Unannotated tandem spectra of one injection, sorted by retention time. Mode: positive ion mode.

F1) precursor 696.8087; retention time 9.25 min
mz Relative
99.085 49
117.094 77
133.089 68
157.127 41
175.136 54
389.251 39
447.292 37
693.458 60
693.789 100
694.125 55

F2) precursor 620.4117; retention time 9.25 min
mz Relative
117.095 12
175.137 7
233.179 5
389.254 13
425.267 5
447.292 15
505.335 11
563.379 6
595.370 6
620.412 100

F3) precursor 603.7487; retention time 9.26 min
mz Relative
99.084 61
117.095 75
175.137 98
233.176 55
313.202 56
389.254 100
447.294 81
505.336 83
563.379 72
600.731 94

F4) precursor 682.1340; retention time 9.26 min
mz Relative
89.063 34
117.095 100
133.089 53
157.126 39
175.137 62
177.117 49
637.416 35
678.773 87
679.112 95
679.452 94

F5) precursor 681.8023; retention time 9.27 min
mz Relative
89.064 42
115.079 42
117.096 86
133.091 86
175.137 45
177.116 55
447.295 46
678.778 98
679.114 83
679.450 100

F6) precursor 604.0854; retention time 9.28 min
mz Relative
117.095 100
157.126 35
175.137 44
233.178 34
389.253 86
447.294 81
505.336 74
563.374 53
600.737 42
601.067 46

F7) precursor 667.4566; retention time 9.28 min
mz Relative
87.048 36
99.085 25
117.095 56
133.090 25
175.137 35
447.292 27
664.102 58
664.440 100
664.773 49
665.108 32

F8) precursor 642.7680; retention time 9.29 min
mz Relative
117.095 45
175.137 50
233.178 37
389.253 51
447.295 48
563.376 42
621.415 36
639.757 48
640.412 100
640.911 42

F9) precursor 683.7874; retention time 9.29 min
mz Relative
117.095 12
133.090 9
175.136 8
233.179 7
389.253 6
447.290 7
505.331 7
563.375 5
621.420 5
683.786 100

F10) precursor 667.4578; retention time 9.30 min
mz Relative
87.048 46
89.063 34
99.084 46
117.094 81
133.089 40
175.137 53
447.292 35
664.102 65
664.439 100
664.772 48

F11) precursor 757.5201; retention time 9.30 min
mz Relative
117.095 11
175.137 8
186.127 6
389.252 9
447.293 11
505.335 10
563.377 9
621.420 9
679.459 7
757.520 100

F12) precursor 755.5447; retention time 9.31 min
mz Relative
117.095 99
157.125 48
175.136 100
233.178 59
389.252 78
447.294 93
505.336 77
563.378 74
621.416 63
679.463 49

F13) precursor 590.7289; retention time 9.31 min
mz Relative
117.095 8
331.211 5
389.253 8
391.231 5
447.295 10
505.335 9
563.377 6
588.384 20
588.890 8
590.727 100

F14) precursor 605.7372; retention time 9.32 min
mz Relative
117.095 11
133.091 6
175.137 7
331.211 6
389.252 14
447.295 12
505.337 11
563.373 9
603.409 10
605.737 100

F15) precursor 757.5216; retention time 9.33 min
mz Relative
117.095 11
175.137 8
389.253 10
447.294 11
505.335 10
563.378 9
621.419 8
679.461 7
737.501 6
757.521 100

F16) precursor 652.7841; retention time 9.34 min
mz Relative
117.094 86
133.089 56
175.138 55
389.253 46
447.295 69
505.333 52
563.376 34
649.425 85
649.762 100
650.099 75

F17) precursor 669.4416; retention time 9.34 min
mz Relative
117.095 14
133.090 9
175.136 11
389.251 12
447.294 17
469.293 7
505.336 14
563.377 12
621.418 9
669.443 100

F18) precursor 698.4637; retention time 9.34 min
mz Relative
87.048 9
117.095 16
175.136 10
447.295 8
505.334 9
563.376 9
695.975 9
696.220 9
696.469 9
698.459 100

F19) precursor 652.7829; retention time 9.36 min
mz Relative
117.095 100
157.127 44
175.136 67
389.252 78
447.290 99
505.336 53
563.376 58
621.417 44
649.430 65
649.767 57

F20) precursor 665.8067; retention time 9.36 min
mz Relative
117.095 47
175.136 30
389.252 29
447.291 40
505.336 30
563.379 29
663.201 22
663.433 100
663.769 88
664.102 70

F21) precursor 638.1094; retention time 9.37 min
mz Relative
117.095 71
133.091 45
175.137 44
389.253 53
447.294 61
634.752 63
635.089 100
635.414 81
635.661 85
635.914 68

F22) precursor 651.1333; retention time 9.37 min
mz Relative
117.095 57
175.136 45
389.252 61
447.289 60
505.335 60
563.374 46
621.417 35
648.756 76
649.094 77
649.428 100

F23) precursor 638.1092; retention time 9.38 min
mz Relative
117.095 100
389.253 71
447.294 77
505.337 77
563.377 61
634.754 66
635.089 98
635.423 98
635.664 65
635.910 64

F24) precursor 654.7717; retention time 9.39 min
mz Relative
117.095 15
175.137 10
313.203 8
389.252 16
447.291 23
505.335 19
563.375 16
621.419 11
639.394 11
654.771 100

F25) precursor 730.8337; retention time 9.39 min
mz Relative
99.085 59
117.095 81
133.090 42
157.126 54
175.137 73
727.476 78
727.811 70
728.148 39
728.501 100
729.003 75

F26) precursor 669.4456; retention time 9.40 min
mz Relative
115.078 8
117.095 18
175.137 12
389.252 16
393.213 12
447.295 18
469.293 8
505.336 15
563.377 14
669.446 100

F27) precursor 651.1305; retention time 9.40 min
mz Relative
117.095 35
175.137 23
389.252 34
447.294 39
505.334 37
563.372 27
621.420 25
648.757 97
649.092 100
649.429 72

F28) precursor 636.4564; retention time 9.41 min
mz Relative
117.094 88
175.137 45
389.254 81
447.294 90
505.337 62
563.380 45
621.420 48
634.082 59
634.419 89
634.754 100

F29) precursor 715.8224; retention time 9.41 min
mz Relative
99.085 41
117.095 100
133.090 52
175.136 76
177.116 37
233.180 36
712.464 47
712.801 80
713.137 85
713.473 59

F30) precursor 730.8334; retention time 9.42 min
mz Relative
99.085 39
117.095 81
133.091 48
175.136 59
727.143 80
727.475 100
727.809 81
728.143 45
728.500 68
728.998 54

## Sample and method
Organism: Mus musculus
Instrument: impact
Study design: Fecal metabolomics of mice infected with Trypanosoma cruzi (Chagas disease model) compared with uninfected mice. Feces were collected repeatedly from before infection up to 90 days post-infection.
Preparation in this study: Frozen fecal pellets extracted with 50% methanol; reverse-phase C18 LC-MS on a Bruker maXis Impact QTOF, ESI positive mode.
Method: LC-MS C18 positive ESI, maXis Impact
Infection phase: post
Extract: 50% methanol
Latitude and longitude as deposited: 32.84 N, 117.26 W
Treatment: uninfected control
Material: feces
Time: day 21 post-infection
Health: healthy
